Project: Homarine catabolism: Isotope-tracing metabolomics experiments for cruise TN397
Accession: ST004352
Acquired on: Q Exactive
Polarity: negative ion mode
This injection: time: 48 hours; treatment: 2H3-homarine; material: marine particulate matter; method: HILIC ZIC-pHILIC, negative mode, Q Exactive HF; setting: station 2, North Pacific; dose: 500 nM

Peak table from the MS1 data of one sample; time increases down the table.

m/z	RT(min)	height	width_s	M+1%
117.0193	1.41	9.6e4	20	-
216.0889	1.41	9.5e4	17	-
72.9919	1.41	9.3e4	24	-
142.0401	1.41	9.3e4	8	-
155.0354	1.41	8.8e4	13	-
139.0504	1.41	8.2e4	9	-
257.1547	1.41	8.1e4	7	-
134.0588	1.41	7.9e4	15	-
239.1399	1.41	7.0e4	65	-
164.0458	1.41	6.5e4	8	-
147.0304	1.41	6.5e4	13	-
199.1337	1.43	2.7e5	8	-
313.1449	1.43	1.6e5	10	-
323.1866	1.43	1.5e5	19	-
329.1762	1.43	1.3e5	18	-
190.1202	1.43	7.7e4	7	-
431.2330	1.43	6.9e4	8	-
347.1866	1.44	3.0e5	14	32
325.2023	1.44	2.1e5	26	-
177.0914	1.44	1.8e5	7	-
199.0430	1.44	1.7e5	5	-
327.2180	1.44	1.7e5	13	-
363.1817	1.44	1.6e5	19	-
281.1760	1.44	1.5e5	13	-
61.0359	1.44	1.3e5	45	-
185.1178	1.44	1.3e5	12	-
221.0818	1.44	1.1e5	8	-
201.1128	1.44	7.6e4	6	-
328.2237	1.44	6.7e4	5	-
78.9177	1.44	6.5e4	6	-
311.1405	1.46	1.1e5	7	-
95.9749	1.46	6.5e4	6	-
319.1399	1.47	4.1e5	8	20
221.1179	1.47	1.5e5	8	-
283.1552	1.47	8.8e4	10	-
227.1288	1.47	7.2e4	7	-
277.1558	1.49	5.8e5	8	19
365.1970	1.49	2.7e5	15	23
311.1866	1.49	2.2e5	15	-
225.0072	1.49	2.1e5	6	-
163.0757	1.49	2.1e5	8	-
151.0756	1.49	1.8e5	7	-
208.9896	1.49	9.3e4	6	-
183.1020	1.50	2.9e5	7	-
211.9119	1.50	1.5e5	14	-
173.0225	1.50	1.4e5	11	-
212.1321	1.50	1.1e5	12	-
61.0174	1.52	5.2e5	6	-
279.1603	1.52	2.5e5	15	-
361.1661	1.52	8.4e4	19	-
141.0912	1.54	3.0e5	6	-
205.1594	1.54	1.7e5	80	-
179.0343	1.54	1.3e5	8	-
314.2089	1.54	1.3e5	11	-
125.0961	1.54	9.6e4	5	-
148.1123	1.54	8.8e4	14	-
283.6300	1.54	6.8e4	13	-
479.7905	1.54	5.9e4	6	-
141.0005	1.55	2.2e5	13	-
61.0270	1.55	1.2e5	24	-
114.9351	1.55	1.0e5	18	-
295.1551	1.55	9.0e4	17	-
191.0933	1.55	8.6e4	6	-
283.6376	1.55	8.2e4	15	-
126.0295	1.55	6.5e4	8	-
124.0653	1.55	6.3e4	7	-
125.0710	1.55	5.5e4	5	-
201.1493	1.57	4.3e5	6	-
261.1279	1.57	4.1e5	9	-
90.0086	1.57	3.9e5	7	-
214.9685	1.57	3.2e5	5	-
159.0067	1.57	2.6e5	5	-
104.0242	1.57	2.2e5	9	-
160.0508	1.57	1.4e5	7	-
110.0430	1.57	1.4e5	12	-
216.9654	1.57	1.1e5	5	-
165.0185	1.57	1.1e5	6	-
295.1121	1.57	1.1e5	5	-
151.0616	1.57	1.0e5	8	-
211.2774	1.57	8.3e4	7	-
94.0036	1.57	7.8e4	4	-
164.0821	1.57	7.6e4	6	-
96.0444	1.57	6.5e4	6	-
227.0046	1.57	5.8e4	7	-
129.0911	1.58	5.2e5	6	-
139.0755	1.58	3.4e5	6	-
197.0814	1.58	3.4e5	8	-
263.1403	1.58	3.3e5	8	-
242.1763	1.58	1.9e5	6	-
159.1019	1.58	1.4e5	12	-
209.1181	1.58	1.2e5	17	-
100.9845	1.58	1.1e5	8	-
156.0558	1.58	7.7e4	6	-
198.0782	1.60	1.8e5	6	-
119.0604	1.60	1.5e5	10	-
155.0705	1.60	1.4e5	8	-
79.0290	1.60	1.2e5	13	-
148.0620	1.60	1.2e5	6	-
210.0783	1.60	7.2e4	8	-
334.1775	1.61	1.0e5	12	-
137.0598	1.61	7.6e4	7	-
156.0657	1.61	7.6e4	5	-
84.0443	1.61	7.6e4	20	-
153.0913	1.61	7.1e4	16	-
145.0861	1.63	1.9e5	6	-
116.9275	1.63	1.8e5	128	-
185.0272	1.63	1.3e5	5	-
173.1177	1.63	1.2e5	5	-
212.2353	1.63	1.2e5	18	-
239.1399	1.63	6.8e4	40	-
381.1920	1.63	5.7e4	11	-
193.0867	1.63	5.2e4	13	-
61.1154	1.64	3.1e5	34	-
61.0364	1.64	1.5e5	31	-
195.1022	1.64	8.7e4	8	-
127.0754	1.64	6.3e4	9	-
61.0174	1.66	5.9e5	5	-
137.9396	1.66	3.9e5	150	-
112.9845	1.66	2.2e5	6	-
129.0547	1.67	4.7e5	11	-
300.1819	1.67	2.6e5	10	-
367.2129	1.67	2.2e5	14	22
227.0923	1.67	1.5e5	10	-
213.9635	1.67	1.1e5	4	-
169.0863	1.67	1.0e5	13	-
316.1666	1.67	8.5e4	9	-
332.1650	1.67	5.8e4	5	-
157.0862	1.69	1.9e5	21	-
371.2305	1.69	8.2e4	16	-
125.0597	1.71	1.6e5	6	-
72.9919	1.71	7.7e4	42	-
401.2408	1.71	7.7e4	15	-
364.1877	1.71	7.2e4	12	-
255.0874	1.72	3.2e5	6	-
300.1929	1.72	1.8e5	16	-
125.0710	1.72	7.6e4	12	-
149.0824	1.72	7.0e4	27	-
119.0492	1.72	6.7e4	14	-
196.1703	1.74	5.6e4	6	-
199.0067	1.75	2.0e5	5	-
360.2395	1.75	8.1e4	7	-
247.1121	1.77	1.7e5	8	-
330.2038	1.77	1.6e5	15	-
224.9847	1.77	1.3e5	6	-
154.0865	1.77	1.2e5	83	-
147.0837	1.77	1.1e5	7	-
179.0378	1.77	1.0e5	4	-
107.0491	1.77	8.3e4	23	-
287.1291	1.77	7.8e4	5	-
187.0731	1.77	6.1e4	7	-
211.0972	1.77	5.7e4	8	-
228.0890	1.77	5.4e4	17	-
119.0353	1.77	5.0e4	4	-
137.0235	1.78	2.9e5	5	-
112.0505	1.78	8.7e4	9	-
187.0974	1.78	7.2e4	8	-
318.1494	1.78	6.4e4	12	-
169.0136	1.78	5.3e4	4	-
85.0031	1.78	5.0e4	5	-
215.1398	1.80	2.3e5	10	-
180.0330	1.80	2.0e5	5	-
163.0393	1.80	1.4e5	10	-
165.0187	1.80	6.6e4	13	-
189.1128	1.80	5.0e4	8	-
178.0726	1.81	6.1e4	10	-
179.0569	1.81	5.6e4	17	-
61.0361	1.83	1.4e5	9	-
215.0925	1.83	6.6e4	9	-
134.0060	1.83	6.4e4	5	-
391.1991	1.83	6.4e4	7	-
223.0972	1.83	5.9e4	12	-
98.9546	1.84	2.7e5	8	-
138.0187	1.84	1.6e5	7	-
305.1244	1.84	9.8e4	7	-
160.0836	1.84	7.7e4	11	-
174.0666	1.84	7.0e4	13	-
336.3277	1.84	7.0e4	105	-
164.0346	1.84	6.4e4	6	-
131.0354	1.86	5.8e5	27	-
327.1351	1.86	1.4e5	5	-
357.2146	1.86	1.3e5	16	-
98.0348	1.86	1.3e5	31	-
94.0399	1.86	1.1e5	40	-
111.0440	1.86	9.9e4	9	-
164.0822	1.86	9.0e4	25	-
115.0502	1.86	8.7e4	9	-
165.0913	1.86	8.0e4	6	-
286.1773	1.86	7.8e4	18	-
61.0368	1.86	7.7e4	7	-
110.0713	1.86	7.4e4	17	-
96.0444	1.86	7.3e4	15	-
227.1047	1.86	5.8e4	7	-
211.0734	1.86	5.6e4	31	-
99.0440	1.86	5.0e4	15	-
138.0663	1.87	2.7e5	23	-
177.0775	1.87	2.3e5	31	-
183.1020	1.87	1.8e5	13	-
148.0620	1.87	1.3e5	29	-
219.0522	1.87	1.2e5	8	-
136.0506	1.89	5.5e5	12	-
131.0704	1.89	4.4e5	6	-
76.0028	1.89	1.1e5	12	-
112.0393	1.89	8.0e4	19	-
164.0457	1.89	6.9e4	27	-
126.0299	1.89	6.1e4	19	-
121.0590	1.89	6.0e4	13	-
147.0303	1.89	5.9e4	13	-
155.0705	1.90	1.4e5	5	-
113.0597	1.90	1.3e5	8	-
199.0974	1.90	5.2e4	16	-
146.0714	1.92	2.1e5	26	-
245.1031	1.92	1.3e5	13	-
141.0183	1.92	6.6e4	5	-
108.0444	1.92	5.5e4	9	-
261.1248	1.92	5.2e4	8	-
173.1176	1.93	5.4e5	6	-
196.0280	1.93	9.8e4	4	-
109.0648	1.93	9.2e4	6	-
138.0300	1.93	8.7e4	32	-
68.0242	1.93	6.3e4	14	-
150.0300	1.93	6.2e4	20	-
112.0142	1.93	5.5e4	23	-
99.0553	1.93	5.4e4	27	-
103.0291	1.93	5.4e4	7	-
227.1399	1.95	2.6e5	10	-
364.1882	1.95	5.2e4	5	-
293.1510	1.96	2.7e5	10	-
387.2253	1.96	8.2e4	15	-
144.0678	1.96	6.6e4	6	-
201.0890	1.96	6.3e4	24	-
187.0975	1.96	5.9e4	19	-
221.1544	1.96	5.6e4	22	-
101.0345	1.96	5.1e4	25	-
316.1881	1.98	1.1e5	14	-
61.0052	1.98	7.8e4	5	-
122.0349	1.99	3.7e5	9	-
213.0891	1.99	1.3e5	15	-
203.0930	1.99	8.3e4	35	-
239.1063	1.99	7.4e4	61	-
127.0390	1.99	6.1e4	15	-
143.0354	1.99	6.1e4	29	-
226.0486	1.99	5.2e4	5	-
115.0390	2.01	3.0e5	6	-
135.0667	2.01	2.1e5	27	-
190.0729	2.01	1.3e5	8	-
196.0623	2.01	7.9e4	22	-
210.0783	2.01	7.6e4	19	-
119.0353	2.01	7.5e4	20	-
187.0732	2.01	7.0e4	18	-
256.2363	2.05	1.7e5	42	-
162.9022	2.05	1.5e5	6	-
248.7653	2.05	8.5e4	5	-
247.1188	2.05	7.8e4	8	-
164.8991	2.05	7.3e4	8	-
428.2521	2.05	6.7e4	10	-
212.2360	2.05	6.2e4	5	-
78.9177	2.05	5.4e4	25	-
235.1089	2.07	2.5e5	17	-
272.1618	2.07	1.2e5	20	-
238.1276	2.07	5.5e4	24	-
151.0392	2.08	1.2e5	7	-
225.0890	2.08	9.1e4	45	-
117.0910	2.08	7.7e4	13	-
108.0192	2.10	2.6e5	29	-
84.0192	2.10	1.4e5	8	-
184.0621	2.10	1.0e5	8	-
85.0395	2.10	8.3e4	45	-
80.9157	2.10	8.2e4	33	-
169.0507	2.10	7.2e4	27	-
192.0661	2.12	1.0e5	5	-
241.0728	2.12	9.0e4	10	-
117.0194	2.12	7.6e4	8	-
80.0242	2.12	7.1e4	18	-
128.0832	2.12	6.9e4	6	-
94.0035	2.12	6.1e4	15	-
193.1077	2.13	3.2e5	5	-
343.1989	2.13	1.0e5	14	-
105.0546	2.13	1.0e5	8	-
232.1384	2.13	5.1e4	14	-
131.0704	2.14	1.8e5	5	-
123.0666	2.14	1.7e5	29	-
199.0610	2.14	1.2e5	15	-
165.0774	2.14	1.1e5	7	-
241.1195	2.14	9.6e4	7	-
142.0401	2.14	8.7e4	29	-
191.0932	2.14	8.4e4	12	-
84.0272	2.14	8.1e4	9	-
125.0711	2.14	7.0e4	8	-
121.0590	2.14	5.9e4	11	-
122.0349	2.16	4.1e5	5	-
133.0398	2.16	1.5e5	25	-
188.0934	2.16	1.1e5	14	-
199.0734	2.16	8.3e4	16	-
176.0824	2.16	7.7e4	33	-
156.0559	2.16	7.7e4	28	-
145.0861	2.16	6.2e4	5	-
263.6488	2.16	5.3e4	8	-
158.0815	2.17	1.8e5	7	-
173.0452	2.17	1.4e5	11	-
141.0547	2.17	1.3e5	6	-
156.9957	2.17	1.3e5	7	-
61.0271	2.17	1.0e5	23	-
97.0647	2.17	5.7e4	9	-
302.1723	2.19	1.5e5	12	-
283.1189	2.19	7.1e4	10	-
213.1240	2.21	1.3e5	7	-
373.2097	2.21	1.2e5	12	-
114.9352	2.21	1.0e5	16	-
152.9854	2.21	7.1e4	6	-
189.0176	2.21	6.5e4	4	-
108.0444	2.21	5.5e4	11	-
93.0002	2.22	4.6e5	4	-
92.0205	2.22	3.2e5	5	-
159.1019	2.22	2.2e5	5	-
190.0537	2.22	1.7e5	5	-
84.0443	2.22	6.7e4	25	-
74.9896	2.24	3.3e5	5	-
93.0178	2.24	2.4e5	5	-
265.1199	2.24	1.3e5	6	-
157.0689	2.24	1.0e5	5	-
91.9559	2.24	7.5e4	4	-
265.1295	2.25	5.2e5	5	-
124.9904	2.25	3.5e5	5	-
96.9589	2.25	2.9e5	15	-
111.0077	2.25	2.0e5	5	-
187.0610	2.25	2.0e5	11	-
279.1353	2.25	1.5e5	8	-
208.1101	2.25	1.3e5	9	-
218.0679	2.25	8.4e4	8	-
117.0546	2.27	4.4e5	6	-
99.0440	2.27	1.8e5	9	-
201.0769	2.27	1.2e5	5	-
97.0283	2.27	9.2e4	6	-
155.0348	2.27	8.1e4	16	-
112.0393	2.27	7.3e4	14	-
164.0457	2.27	6.5e4	9	-
125.0233	2.27	6.2e4	10	-
288.1567	2.28	4.0e5	5	-
157.0862	2.28	3.8e5	5	-
121.0754	2.28	3.5e5	5	-
219.0807	2.28	3.0e5	5	-
221.0929	2.28	2.6e5	9	-
221.0678	2.28	2.3e5	5	-
114.0186	2.28	2.1e5	4	-
329.1832	2.28	2.1e5	5	-
127.0026	2.28	1.8e5	4	-
227.1037	2.28	1.3e5	5	-
101.0233	2.28	1.2e5	10	-
113.0233	2.28	1.2e5	5	-
111.0440	2.28	1.2e5	5	-
185.0819	2.28	1.1e5	5	-
400.2205	2.28	7.6e4	4	-
204.0886	2.28	6.9e4	27	-
169.0506	2.28	6.7e4	9	-
167.0706	2.28	5.9e4	5	-
197.0819	2.28	5.7e4	14	-
127.0391	2.30	5.9e5	5	-
289.0931	2.30	4.8e5	4	-
119.0162	2.30	4.2e5	4	-
99.0076	2.30	3.7e5	4	-
251.1039	2.30	3.6e5	5	-
143.0341	2.30	2.1e5	4	-
83.0491	2.30	2.1e5	4	-
267.1462	2.30	2.0e5	4	-
186.1129	2.30	1.8e5	4	-
292.1307	2.30	1.7e5	5	-
131.0704	2.30	1.6e5	5	-
213.0119	2.30	1.6e5	4	-
315.1677	2.30	1.2e5	5	-
359.1939	2.30	1.2e5	7	-
430.2308	2.30	9.4e4	4	-
214.1139	2.30	8.9e4	5	-
128.0343	2.30	8.7e4	5	-
82.9598	2.30	7.8e4	102	-
156.0657	2.30	6.3e4	6	-
277.1198	2.30	6.2e4	4	-
110.0237	2.30	5.7e4	67	-
93.0447	2.31	3.2e5	5	-
143.0704	2.31	3.0e5	5	-
244.1304	2.31	1.8e5	13	-
114.0675	2.31	1.4e5	5	-
179.0569	2.31	8.2e4	10	-
100.0029	2.31	5.8e4	23	-
278.1148	2.33	1.3e5	5	-
228.0697	2.33	5.6e4	24	-
168.0593	2.34	5.8e4	5	-
123.0271	2.36	1.2e5	7	-
120.0557	2.37	5.8e5	13	-
90.9702	2.37	5.0e4	13	-
169.0975	2.39	2.5e5	22	-
134.0462	2.39	1.1e5	17	-
274.0935	2.39	5.0e4	8	-
154.9977	2.43	7.9e4	7	-
76.9868	2.45	4.6e5	4	-
76.0028	2.45	9.3e4	24	-
214.0806	2.48	1.1e5	19	-
131.0354	2.51	4.1e5	22	-
146.0462	2.51	6.8e4	14	-
81.0446	2.52	5.2e5	11	-
61.0031	2.54	1.2e5	33	-
